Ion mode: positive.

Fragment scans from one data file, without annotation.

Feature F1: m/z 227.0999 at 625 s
55.052:5
55.055:21
83.063:10
83.088:7
84.081:7
93.042:5
100.112:100
110.070:59

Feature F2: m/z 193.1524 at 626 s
59.045:33
68.049:29
70.067:100
86.053:33
86.060:33
88.077:67
92.049:29
106.085:33
132.082:33
132.102:100

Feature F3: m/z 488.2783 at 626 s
85.024:6
133.084:5
165.103:5
183.072:6
194.944:5
201.086:11
242.096:5
271.164:6
458.178:6
488.280:100

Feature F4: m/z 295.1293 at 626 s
57.068:4
111.071:4
120.081:100
201.042:10
205.032:5
231.043:5
231.056:21
249.064:5
277.060:10
277.062:10

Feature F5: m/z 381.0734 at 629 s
40.964:9
59.060:6
103.088:6
128.955:100
180.106:6
208.102:6
234.915:9
363.087:6

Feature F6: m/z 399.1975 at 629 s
43.041:6
73.076:6
101.060:14
110.071:73
156.070:7
159.111:29
195.108:7
213.095:100
267.042:14
306.159:14

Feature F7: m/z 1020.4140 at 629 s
86.093:33
149.021:33
712.862:29
792.345:29
836.892:29
1009.605:33
1009.904:67
1017.380:33
1018.176:33
1020.429:100

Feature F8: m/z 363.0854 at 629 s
105.073:5
132.004:5
248.122:5
287.170:5
333.080:5
363.080:100

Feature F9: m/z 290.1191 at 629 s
81.066:29
90.054:33
105.067:29
112.027:33
145.100:29
153.052:33
183.058:100
201.072:100
213.104:29

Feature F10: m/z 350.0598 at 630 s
71.068:5
90.057:11
98.979:5
134.018:100
225.114:5
239.032:5
292.101:5
305.097:11

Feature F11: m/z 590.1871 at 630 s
90.048:33
90.052:100
134.015:33
372.264:29
572.795:29
590.181:67

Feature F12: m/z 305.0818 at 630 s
57.070:29
70.073:67
92.058:29
95.057:100
109.091:33
112.118:67
173.042:29
216.113:33
234.071:33
234.127:67

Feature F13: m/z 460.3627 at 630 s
44.049:8
90.054:100
101.054:4
111.045:8
129.054:40
147.067:8

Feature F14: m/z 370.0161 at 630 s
90.051:33
118.966:29
134.020:67
149.025:100
151.028:33

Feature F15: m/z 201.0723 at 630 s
44.051:43
86.095:43
94.015:49
96.058:100
100.954:100
112.022:49
138.079:43
153.138:49

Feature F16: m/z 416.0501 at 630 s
44.050:15
90.050:9
90.052:37
98.984:100
129.054:11
174.989:51
251.000:6
327.073:14

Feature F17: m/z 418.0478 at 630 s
90.050:7
90.055:51
98.984:100
174.990:64
176.989:13

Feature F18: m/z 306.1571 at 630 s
44.049:100
90.055:55
112.123:5
155.076:4
186.061:5
214.163:4
288.168:4

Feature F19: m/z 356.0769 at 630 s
90.052:13
97.049:12
129.079:12
134.016:100
142.033:12
189.020:12
218.113:12
222.114:13
238.029:12
268.134:12

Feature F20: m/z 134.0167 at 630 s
58.065:43
64.924:100

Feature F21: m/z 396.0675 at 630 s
41.038:29
71.049:33
101.050:33
134.021:100
151.066:33
174.010:33
268.084:29
381.098:29

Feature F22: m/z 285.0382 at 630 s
62.986:100
71.085:43
84.077:49
128.080:43
134.020:100
137.065:43
193.076:43

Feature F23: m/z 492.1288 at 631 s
106.051:3
402.108:3
405.092:4
432.106:4
451.732:3
462.091:4
492.126:100

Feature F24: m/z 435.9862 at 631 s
46.062:11
46.065:46
90.051:11
113.063:9
128.955:100
134.014:9
204.105:11
307.072:9
383.304:9

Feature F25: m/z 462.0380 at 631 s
73.047:11
147.067:13
324.996:5
341.011:100
429.083:11

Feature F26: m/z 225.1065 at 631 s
69.049:20
70.070:20
84.055:20
95.059:60
101.003:20
105.031:80
124.086:20
135.064:100
137.080:100
162.074:80

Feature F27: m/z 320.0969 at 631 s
90.047:15
139.050:13
154.020:13
258.121:13
275.079:100

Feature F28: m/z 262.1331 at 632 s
56.048:33
56.051:33
73.026:33
83.061:100
98.073:29
100.072:33
115.032:33
152.078:29
168.027:29
173.955:33

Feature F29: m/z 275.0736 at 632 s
41.038:43
44.048:49
84.963:43
116.074:43
128.950:100

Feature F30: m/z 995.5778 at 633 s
444.156:88
580.301:88
636.336:100
788.933:88
797.946:100
806.432:100
811.950:100
866.893:88
936.013:88
945.348:88
